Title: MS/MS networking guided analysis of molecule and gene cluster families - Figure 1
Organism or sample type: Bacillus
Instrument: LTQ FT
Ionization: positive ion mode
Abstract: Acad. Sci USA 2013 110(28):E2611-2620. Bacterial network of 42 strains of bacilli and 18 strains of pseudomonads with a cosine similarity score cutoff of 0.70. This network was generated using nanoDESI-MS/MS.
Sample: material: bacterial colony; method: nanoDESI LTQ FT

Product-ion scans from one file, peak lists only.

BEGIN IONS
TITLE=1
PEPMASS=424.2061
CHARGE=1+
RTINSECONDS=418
408.2686 100
251.1964 60
407.2313 47
250.1724 40
233.1786 15
409.2359 15
232.2235 12
372.2740 8
252.2533 7
390.3442 6
END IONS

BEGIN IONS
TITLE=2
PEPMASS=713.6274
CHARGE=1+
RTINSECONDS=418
694.3107 100
695.3176 77
527.1061 34
597.3337 27
696.3581 24
612.3660 20
583.3824 20
584.3341 19
581.3994 18
668.2943 15
END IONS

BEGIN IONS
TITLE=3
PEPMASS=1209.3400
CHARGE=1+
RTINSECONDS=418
705.3953 100
1190.3602 35
704.7556 31
1191.5280 27
1192.5382 25
977.8729 18
794.5093 16
895.1543 14
1186.6451 14
1080.6528 13
END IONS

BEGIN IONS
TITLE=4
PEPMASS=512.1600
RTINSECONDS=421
494.2650 100
493.2758 91
365.3401 37
398.2713 36
495.3007 32
396.3869 31
382.4365 26
502.1943 24
468.3837 21
349.2862 19
END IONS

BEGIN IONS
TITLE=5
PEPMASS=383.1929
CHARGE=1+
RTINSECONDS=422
367.2268 100
366.2293 85
204.1213 38
368.2588 38
203.0865 32
180.1851 23
375.0053 21
253.1656 17
286.2190 17
349.2506 14
END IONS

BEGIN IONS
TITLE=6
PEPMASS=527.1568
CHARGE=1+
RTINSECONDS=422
512.3257 100
367.2257 66
349.1589 54
511.3008 50
469.2032 48
347.1583 26
365.1910 21
366.2693 20
348.1544 18
513.3785 17
END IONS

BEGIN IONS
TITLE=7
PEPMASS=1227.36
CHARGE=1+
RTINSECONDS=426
1208.4888 100
1204.6217 38
1112.3849 31
1178.4508 26
1210.3755 26
1170.8376 24
867.0751 24
1164.7637 23
1144.5934 22
1169.2799 21
END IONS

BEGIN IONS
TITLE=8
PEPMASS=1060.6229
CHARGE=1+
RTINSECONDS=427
817.4573 100
724.5579 62
948.6056 51
818.5035 43
816.4717 41
831.5026 33
723.4323 29
989.7578 27
1043.6066 26
949.5686 22
END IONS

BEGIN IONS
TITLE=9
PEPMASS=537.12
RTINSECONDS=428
518.3134 100
519.2933 54
423.2320 30
422.3146 30
527.1797 27
421.3181 23
492.4185 23
520.4131 20
194.0587 20
500.2906 16
END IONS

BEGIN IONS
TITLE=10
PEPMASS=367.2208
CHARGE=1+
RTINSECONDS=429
350.2729 100
348.1578 52
306.2620 40
203.0858 30
204.1056 29
349.2510 25
351.3842 15
278.3301 8
305.2309 7
253.2045 7
END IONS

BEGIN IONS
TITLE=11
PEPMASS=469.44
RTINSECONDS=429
451.2959 100
450.2425 97
459.5289 27
355.1839 23
424.2709 20
229.0811 18
356.2686 17
353.2229 16
306.2822 16
340.1680 16
END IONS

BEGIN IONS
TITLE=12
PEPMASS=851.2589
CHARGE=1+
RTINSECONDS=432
689.2468 100
671.2526 92
791.2838 92
509.1987 65
527.2705 35
690.2767 26
792.3666 22
672.2700 21
833.3918 13
347.2196 12
END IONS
